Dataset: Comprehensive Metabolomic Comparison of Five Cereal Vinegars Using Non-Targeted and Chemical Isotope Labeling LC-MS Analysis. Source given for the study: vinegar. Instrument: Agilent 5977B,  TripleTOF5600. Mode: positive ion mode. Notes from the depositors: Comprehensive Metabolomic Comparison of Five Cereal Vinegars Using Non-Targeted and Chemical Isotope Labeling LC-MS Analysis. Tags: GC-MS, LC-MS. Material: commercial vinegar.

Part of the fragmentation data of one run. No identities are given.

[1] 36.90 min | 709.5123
  664.4567: 1.000
  608.3913: 0.452
  607.3779: 0.187
  552.3254: 0.216
  551.3458: 0.135
  551.3167: 0.103
  496.2716: 0.322
  496.2448: 0.077
  495.2697: 0.235
  440.2020: 0.193

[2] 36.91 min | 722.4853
  722.6980: 0.138
  722.6107: 0.138
  722.5327: 0.346
  722.4959: 1.000
  722.4343: 0.035

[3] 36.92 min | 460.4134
  415.2131: 0.414
  281.1393: 0.261
  147.1111: 0.049
  135.0807: 0.487
  119.0865: 1.000
  115.0583: 0.058
  109.1086: 0.042
  107.0840: 0.077
  95.0813: 0.073
  91.0530: 0.052

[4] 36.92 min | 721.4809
  721.4825: 1.000
  533.3754: 0.015
  533.3616: 0.046
  211.0931: 0.019

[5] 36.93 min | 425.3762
  407.3546: 0.792
  365.1870: 1.000
  217.1902: 0.578
  171.1072: 0.342
  159.1144: 0.495
  107.0808: 0.135
  81.0752: 0.118

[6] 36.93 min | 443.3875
  425.3820: 1.000
  217.1944: 0.357
  203.1770: 0.346
  69.0739: 0.403

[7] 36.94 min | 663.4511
  663.4452: 0.930
  607.3843: 0.846
  551.3314: 0.421
  551.3076: 0.154
  495.2591: 1.000
  493.6869: 0.042
  439.2013: 0.654
  383.1409: 0.366
  327.0737: 0.214
  136.0639: 0.049

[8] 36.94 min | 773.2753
  296.1095: 0.386
  222.0948: 0.167
  221.0842: 1.000
  147.0700: 0.408

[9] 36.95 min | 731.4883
  731.4836: 0.914
  492.6700: 1.000
  69.0522: 0.281
  69.0464: 0.187

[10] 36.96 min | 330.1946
  312.3184: 0.395
  277.2236: 0.744
  98.9847: 1.000
  88.0784: 0.629

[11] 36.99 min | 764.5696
  764.5793: 0.686
  663.4459: 0.197
  198.8593: 0.054
  102.1308: 1.000

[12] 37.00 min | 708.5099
  708.5071: 0.572
  663.4540: 1.000
  607.3904: 0.626
  551.3264: 0.395
  495.2633: 0.658
  439.2006: 0.235
  383.1443: 0.109
  327.0775: 0.070

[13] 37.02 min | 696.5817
  425.3178: 0.279
  311.2914: 0.048
  283.2611: 1.000

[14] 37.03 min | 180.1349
  152.0582: 1.000
  134.0969: 0.201
  92.0520: 0.056
  91.0561: 0.111
  65.0468: 0.093
  51.0270: 0.165

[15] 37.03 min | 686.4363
  686.4421: 1.000
  684.2724: 0.028
  431.0651: 0.025
  430.0851: 0.040
  357.0798: 0.032
  343.0083: 0.043
  342.0132: 0.031
  341.0102: 0.027
  209.0347: 0.028
  207.0324: 0.026

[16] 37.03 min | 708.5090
  708.5151: 0.506
  663.4535: 1.000
  661.3347: 0.023
  607.3877: 0.671
  551.3244: 0.544
  549.5542: 0.020
  495.2636: 0.826
  439.2051: 0.323
  383.1425: 0.154
  327.0797: 0.080

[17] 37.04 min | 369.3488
  369.4556: 0.107
  369.4254: 1.000
  369.4024: 0.179
  369.3792: 0.072
  369.3331: 0.072
  369.2938: 0.107
  369.2640: 0.036

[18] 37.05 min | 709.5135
  709.5128: 0.496
  664.4576: 1.000
  608.3915: 0.452
  552.3297: 0.314
  551.3215: 0.107
  496.2672: 0.358
  495.2619: 0.168
  440.1967: 0.110
  439.2024: 0.097
  384.1454: 0.082

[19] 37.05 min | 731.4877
  495.2732: 1.000
  69.0469: 0.373
  69.0425: 0.934

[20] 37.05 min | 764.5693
  764.5667: 1.000
  663.4958: 0.068
  663.4789: 0.349
  607.3949: 0.033
  551.3224: 0.124
  395.3938: 0.053
  102.1291: 0.814
  102.0691: 0.083
  101.0706: 0.143
  59.0625: 0.030

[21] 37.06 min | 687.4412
  687.4481: 1.000
  432.0852: 0.027
  431.0972: 0.054
  430.0906: 0.054
  343.0397: 0.060
  343.0161: 0.036
  341.0143: 0.036
  266.9981: 0.032
  73.0469: 0.022

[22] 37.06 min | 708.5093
  708.5087: 0.543
  663.4521: 1.000
  607.3896: 0.659
  551.3259: 0.571
  495.2641: 0.778
  439.2025: 0.320
  383.1403: 0.154
  327.0800: 0.065

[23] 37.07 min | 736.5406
  736.5498: 1.000
  663.4429: 0.124
  607.3964: 0.197
  607.3651: 0.079
  495.2698: 0.107
  439.2195: 0.134
  383.1316: 0.063
  109.1011: 0.050
  74.0980: 0.124
  72.0828: 0.068

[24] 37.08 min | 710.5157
  710.5098: 0.510
  665.4522: 1.000
  664.4486: 0.118
  609.4001: 0.349
  608.4006: 0.098
  553.3395: 0.212
  552.3162: 0.108
  497.2766: 0.204
  496.2645: 0.166
  440.2057: 0.099

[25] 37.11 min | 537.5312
  504.1053: 0.563
  455.8048: 0.153
  326.9720: 0.324
  283.0484: 0.161
  282.2749: 0.321
  282.0585: 0.161
  282.0483: 0.658
  281.0570: 1.000
  265.0280: 0.117
  265.0177: 0.117

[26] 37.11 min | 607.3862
  607.3899: 0.193
  551.3137: 0.459
  495.2642: 1.000
  495.2346: 0.043
  439.1789: 0.225
  383.1377: 0.363
  327.0791: 0.212

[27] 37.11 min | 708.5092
  708.5078: 0.553
  663.4523: 1.000
  607.3889: 0.632
  551.3276: 0.565
  495.2648: 0.778
  439.2011: 0.333
  383.1410: 0.154
  327.0754: 0.093

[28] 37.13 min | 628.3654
  516.2597: 0.207
  516.2322: 1.000
  404.1221: 0.793
  136.0364: 0.071

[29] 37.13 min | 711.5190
  670.4976: 0.334
  666.4686: 1.000
  665.4586: 0.048
  610.3787: 0.182
  554.3442: 0.195
  554.3132: 0.260
  498.2808: 0.329
  497.2759: 0.247
  496.2693: 0.247
  441.2273: 0.078

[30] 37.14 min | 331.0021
  98.9798: 1.000
  82.9488: 0.059

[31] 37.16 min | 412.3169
  412.3230: 1.000
  72.0828: 0.107

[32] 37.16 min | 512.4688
  495.3734: 0.338
  327.2103: 0.078
  327.1898: 0.078
  283.2603: 1.000
  283.2330: 0.073
  274.2706: 0.072
  256.2564: 0.604
  183.0972: 0.117
  129.0542: 0.038

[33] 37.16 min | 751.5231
  751.5129: 0.308
  664.4755: 0.579
  664.4410: 0.374
  663.4192: 0.373
  552.3442: 0.170
  551.3405: 0.255
  496.2722: 0.323
  495.2673: 1.000
  289.9312: 0.185
  88.1135: 0.238

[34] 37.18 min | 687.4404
  432.1056: 0.210
  432.0860: 0.472
  431.0941: 0.209
  431.0736: 0.419
  357.0742: 0.381
  356.0706: 1.000
  344.0126: 0.562
  343.0186: 0.561
  342.0131: 0.093
  147.0613: 0.061

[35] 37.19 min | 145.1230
  116.0526: 0.071
  99.0433: 0.198
  65.0393: 0.053
  62.9307: 1.000
  57.9366: 0.252

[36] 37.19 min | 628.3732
  628.3720: 1.000
  516.2611: 0.241
  404.1229: 0.186
  355.0622: 0.031
  136.0363: 0.013
  134.0548: 0.028

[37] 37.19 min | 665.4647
  665.4676: 0.951
  609.4030: 0.966
  553.3397: 0.308
  553.3190: 0.281
  552.3352: 0.455
  497.2773: 0.542
  496.2670: 1.000
  440.1968: 0.263
  385.1436: 0.268
  384.1449: 0.256

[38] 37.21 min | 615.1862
  360.0628: 1.000
  359.0771: 0.446
  358.0710: 0.713
  357.0453: 0.178
  222.0961: 0.140
  149.0621: 0.057

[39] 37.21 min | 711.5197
  711.5280: 0.853
  670.4393: 0.194
  666.4730: 1.000
  666.4315: 0.275
  665.4606: 0.426
  610.3772: 0.402
  554.3300: 0.274
  553.3220: 0.318
  498.2695: 0.369
  497.2506: 0.234

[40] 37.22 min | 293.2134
  201.0450: 0.962
  167.0855: 0.057
  158.0693: 0.055
  149.0283: 0.321
  149.0160: 0.160
  91.0554: 1.000

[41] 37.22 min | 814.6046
  603.5260: 1.000
  467.3805: 0.052
  242.8630: 0.112

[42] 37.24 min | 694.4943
  663.4559: 1.000
  607.4016: 0.155
  551.3290: 0.394
  495.2644: 0.187
  383.1440: 0.041
  327.0852: 0.152
  311.2939: 0.259
  309.2691: 0.074

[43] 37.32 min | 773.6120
  756.6024: 1.000
  756.5908: 0.400
  254.8239: 0.116
  89.0619: 0.275

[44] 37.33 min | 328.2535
  283.1682: 0.451
  270.0926: 0.308
  221.0854: 0.664
  215.0295: 0.655
  184.9831: 0.486
  174.9873: 0.473
  99.0477: 0.267
  98.9858: 1.000
  89.0601: 0.392
  73.0313: 0.305

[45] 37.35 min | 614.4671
  358.0595: 1.000
  357.0748: 0.499
  357.0609: 0.499
  268.9853: 0.217
  268.7701: 0.217
  256.8273: 0.423
  221.0898: 0.982
  89.0586: 0.374
  73.0488: 0.113

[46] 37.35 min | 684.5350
  429.0918: 0.824
  429.0735: 0.206
  400.9789: 0.290
  355.0810: 0.375
  355.0572: 0.358
  341.0200: 1.000
  324.9833: 0.293
  221.0845: 0.188
  207.0318: 0.351
  147.0669: 0.208

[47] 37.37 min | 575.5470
  294.2662: 1.000
  282.2941: 0.245
  282.2740: 0.983
  265.2466: 0.230
  175.0037: 0.096
  174.0180: 0.248
  135.1171: 0.169

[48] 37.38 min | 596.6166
  340.3549: 0.161
  340.3425: 0.033
  330.3363: 0.033
  312.3264: 1.000
  311.2943: 0.951
  283.2643: 0.157
  102.0926: 0.043

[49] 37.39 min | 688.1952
  688.2001: 1.000
  433.0860: 0.316
  432.0723: 0.201
  431.0935: 0.221
  356.0727: 0.130
  345.0270: 0.154
  343.0219: 0.652
  342.0214: 0.153
  341.0108: 0.153
  326.9748: 0.207

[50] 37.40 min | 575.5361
  294.2915: 0.446
  294.2766: 0.383
  289.9254: 0.381
  284.1012: 0.188
  282.2935: 0.479
  282.2726: 1.000
  198.8622: 0.158
  86.0610: 0.156
  81.0739: 0.050

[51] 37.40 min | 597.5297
  597.5380: 1.000
  341.3548: 0.038
  340.3585: 0.063
  313.3297: 0.154
  312.3218: 0.216
  312.2919: 0.065
  311.3160: 0.028
  311.3053: 0.009
  284.2749: 0.043
  283.2616: 0.044

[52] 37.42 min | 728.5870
  728.5957: 1.000
  711.5894: 0.890
  711.5518: 0.190
  711.5405: 0.317
  565.5295: 0.452
  509.4532: 0.107
  455.3439: 0.152
  385.3643: 0.186

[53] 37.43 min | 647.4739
  647.5797: 0.083
  647.5460: 0.078
  647.5138: 0.173
  647.4799: 0.521
  647.4391: 1.000
  647.3624: 0.017
  647.3337: 0.017

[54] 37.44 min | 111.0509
  83.9351: 0.058
  73.9296: 0.054
  70.0663: 0.211
  69.9972: 0.158
  67.0401: 0.258
  59.9317: 0.098
  57.9357: 1.000

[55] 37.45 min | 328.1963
  173.1284: 1.000
  98.9909: 0.252
  98.9832: 0.756
  73.0308: 0.216

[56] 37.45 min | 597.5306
  313.3196: 1.000
  312.3249: 0.665
  312.2867: 0.100
  311.2914: 0.764
  284.2680: 0.445

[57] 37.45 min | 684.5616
  684.5565: 1.000
  667.5266: 0.381
  429.0864: 0.655
  355.0800: 0.167
  355.0663: 0.153
  341.0236: 0.736
  325.0000: 0.146
  281.0510: 0.383
  267.0021: 0.241
  207.0399: 0.180

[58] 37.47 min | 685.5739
  685.5643: 0.668
  668.5300: 0.563
  430.1027: 0.458
  430.0856: 0.407
  429.0963: 0.400
  356.0662: 0.411
  355.0618: 0.352
  342.0245: 0.472
  341.0142: 1.000
  221.0803: 0.372

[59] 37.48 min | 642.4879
  642.4924: 1.000
  467.3978: 0.569
  467.3694: 0.597
  453.3590: 0.280
  453.3450: 0.532
  369.2208: 0.884
  283.2659: 0.443
  109.0976: 0.055
  95.0851: 0.154
  89.0583: 0.037

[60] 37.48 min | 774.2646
  774.2762: 1.000
  664.5479: 0.275
  445.1555: 0.225
  445.1235: 0.618
  369.1376: 0.409
  295.0988: 0.412
  281.0492: 0.223
  254.8286: 0.340
  223.0847: 0.398
  221.0859: 0.594

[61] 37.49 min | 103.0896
  74.1007: 0.184
  72.0806: 0.137
  59.0700: 0.112
  58.0668: 1.000

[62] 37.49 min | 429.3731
  429.3669: 0.246
  338.3555: 0.036
  338.3336: 1.000
  321.3205: 0.213
  303.3002: 0.138
  83.0857: 0.072

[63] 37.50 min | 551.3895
  379.2419: 1.000
  124.0507: 0.046

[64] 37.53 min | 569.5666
  569.5731: 1.000
  313.3246: 0.074
  312.2876: 0.050
  285.2933: 0.071
  284.2943: 0.047
  283.8399: 0.094

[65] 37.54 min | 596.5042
  596.5127: 0.216
  579.5077: 0.173
  579.4722: 0.617
  340.3566: 0.101
  340.3379: 0.153
  312.3244: 1.000
  311.3319: 0.048
  311.2950: 0.820
  283.2653: 0.231
  283.2529: 0.126

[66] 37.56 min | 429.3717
  338.3609: 0.240
  338.3332: 1.000
  321.3114: 0.212
  303.3046: 0.124
  229.1562: 0.108
  175.1042: 0.031
  121.1078: 0.104
  107.0831: 0.049
  69.0774: 0.098

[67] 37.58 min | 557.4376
  557.4381: 1.000
  279.0937: 0.056
  223.8831: 0.033
  107.9662: 0.012

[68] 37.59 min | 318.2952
  300.2760: 0.309
  282.2717: 1.000
  282.2487: 0.210
  274.2737: 0.907
  270.2774: 0.489
  256.2660: 0.634
  88.0744: 0.056
  65.0428: 0.144
  61.0347: 0.093

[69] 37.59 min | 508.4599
  508.4672: 0.479
  491.4352: 1.000
  491.4048: 0.355
  133.0840: 0.223
  89.0610: 0.051

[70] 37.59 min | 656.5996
  656.5936: 0.595
  638.6024: 1.000
  638.5745: 0.347
  400.3484: 0.518
  399.3764: 0.133
  399.3636: 0.153
  399.3502: 0.257
  397.2965: 0.224
  283.2885: 0.112
  254.8253: 0.239

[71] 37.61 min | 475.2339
  475.2379: 1.000
  458.2392: 0.067
  363.1763: 0.060
  355.1454: 0.342
  353.1358: 0.046
  342.1376: 0.058
  341.1345: 0.143
  340.1291: 0.170
  324.1382: 0.175
  309.1479: 0.055

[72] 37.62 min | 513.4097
  513.4133: 1.000
  257.2653: 0.022

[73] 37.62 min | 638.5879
  638.5840: 1.000
  339.3334: 0.102

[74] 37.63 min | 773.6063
  426.3262: 0.238
  343.1749: 0.428
  295.1175: 0.198
  282.0464: 0.291
  222.0856: 0.344
  221.0783: 1.000
  207.0325: 0.582
  147.0666: 0.070

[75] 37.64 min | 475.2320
  475.2262: 1.000
  460.2042: 0.023
  355.1447: 0.172
  353.1369: 0.081
  341.1414: 0.080
  339.1176: 0.050
  325.1042: 0.029
  323.1123: 0.029
  149.0172: 0.020
  145.0888: 0.013

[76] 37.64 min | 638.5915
  638.5866: 1.000
  284.2643: 0.091
  283.2830: 0.046
  184.8959: 0.074

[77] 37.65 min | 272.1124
  254.2646: 0.234
  254.2476: 0.350
  254.2354: 0.350
  254.1240: 0.350
  230.1409: 1.000
  219.1615: 0.217
  154.0797: 0.091
  148.0807: 0.802
  100.0732: 0.220
  97.0654: 0.289

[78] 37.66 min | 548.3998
  324.1571: 0.107
  306.1433: 1.000
  305.1758: 0.030
  305.1335: 0.670
  270.2375: 0.084
  194.0176: 0.250
  193.0129: 0.563
  184.8883: 0.035
  113.1356: 0.027
  71.0837: 0.022

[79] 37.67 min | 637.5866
  637.5859: 1.000
  635.5517: 0.028
  356.3232: 0.021
  356.3051: 0.042
  338.3038: 0.091
  300.2845: 0.038
  283.2592: 0.014
  282.2851: 0.185
  100.0746: 0.017
  72.0811: 0.028

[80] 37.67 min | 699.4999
  425.3330: 0.756
  386.3113: 0.180
  239.2469: 0.567
  207.0274: 0.396
  119.0885: 1.000

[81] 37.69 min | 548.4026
  323.1667: 0.056
  306.1414: 1.000
  305.1395: 0.972
  194.0144: 0.376
  193.0112: 0.570
  165.0324: 0.060
  165.0220: 0.080
  71.0840: 0.039

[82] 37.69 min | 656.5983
  638.5946: 1.000
  400.3665: 0.209
  400.3273: 0.024
  399.3568: 0.267
  357.3304: 0.037
  339.3040: 0.036
  283.2860: 0.043
  283.2654: 0.026
  282.2672: 0.112
  100.0783: 0.055

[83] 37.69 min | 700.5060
  655.5943: 0.797
  637.6052: 0.893
  637.5718: 1.000
  399.3608: 0.113
  297.1063: 0.195
  282.2809: 0.048
  57.0746: 0.043

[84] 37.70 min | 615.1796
  360.0728: 0.122
  360.0487: 0.122
  359.0806: 0.440
  359.0613: 0.245
  358.0786: 0.345
  358.0690: 0.366
  357.0707: 1.000
  297.0890: 0.111
  283.0547: 0.217
  75.0458: 0.056

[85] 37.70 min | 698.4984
  698.5026: 1.000
  653.4469: 0.432
  551.5175: 0.064
  519.3663: 0.352
  501.3520: 0.183
  453.3584: 0.077
  385.2956: 0.507
  239.2396: 0.231
  135.0841: 0.085
  119.0855: 0.212

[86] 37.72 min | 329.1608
  329.1650: 0.522
  174.9920: 0.048
  98.9850: 1.000
  80.9749: 0.032

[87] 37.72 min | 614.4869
  614.4850: 1.000
  357.0767: 0.699
  285.0440: 0.227
  268.9945: 0.165
  223.0793: 0.251
  190.9994: 0.070
  89.0637: 0.048

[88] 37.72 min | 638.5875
  638.5853: 1.000
  422.2952: 0.022
  357.3267: 0.020
  356.3336: 0.040
  339.3033: 0.078
  284.2701: 0.036
  283.2664: 0.053
  282.2832: 0.053
  100.0786: 0.048
  74.0600: 0.036

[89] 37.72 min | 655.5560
  637.5799: 1.000
  594.5532: 0.069
  594.5164: 0.056
  399.3799: 0.038
  399.3516: 0.296
  356.3157: 0.079
  338.2969: 0.037
  283.2571: 0.046
  282.2763: 0.095
  100.0765: 0.078

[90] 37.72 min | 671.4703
  608.4965: 1.000
  385.2993: 0.199
  240.2370: 0.707
  119.0860: 0.995

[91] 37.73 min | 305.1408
  213.2443: 0.124
  212.2336: 0.123
  193.0123: 1.000
  165.0216: 0.326
  92.0651: 0.244
  91.0557: 0.766
  58.0724: 0.194
  58.0651: 0.129

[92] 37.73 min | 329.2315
  98.9846: 1.000
  80.9768: 0.054

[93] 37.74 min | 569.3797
  569.3820: 1.000
  457.2456: 0.427
  312.3059: 0.039
  285.2919: 0.150

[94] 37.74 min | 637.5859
  637.5870: 1.000
  399.3579: 0.036
  356.3132: 0.077
  338.3012: 0.112
  283.2610: 0.023
  282.2824: 0.136
  100.0775: 0.063
  80.9527: 0.008
  74.0582: 0.041

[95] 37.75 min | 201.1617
  184.1022: 0.585
  160.0811: 1.000
  158.0650: 0.361
  157.0756: 0.540
  130.0665: 0.164
  115.0621: 0.462
  80.9507: 0.388
  59.9322: 0.111

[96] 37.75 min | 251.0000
  98.9781: 1.000
  77.0363: 0.189
  59.0537: 0.055
  59.0467: 0.110

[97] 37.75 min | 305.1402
  305.1399: 0.228
  213.2421: 0.764
  212.2501: 0.191
  212.2326: 0.127
  193.0146: 1.000
  165.0197: 0.168
  165.0097: 0.056
  92.0594: 0.167
  91.0532: 0.333
  81.0314: 0.157

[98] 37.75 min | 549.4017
  324.1506: 0.167
  307.1441: 1.000
  307.1177: 0.162
  306.1440: 0.675
  306.1238: 0.216
  305.1395: 0.566
  195.0228: 0.495
  194.0130: 0.193
  194.0052: 0.150
  193.0091: 0.407

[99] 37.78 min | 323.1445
  305.1363: 0.477
  193.0182: 1.000
  165.0270: 0.150
  165.0194: 0.050
  81.0399: 0.053
  80.9499: 0.386

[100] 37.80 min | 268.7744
  99.0448: 0.324
  87.0464: 0.607
  82.9411: 0.889
  80.9596: 0.293
  80.9476: 0.585
  59.0511: 1.000
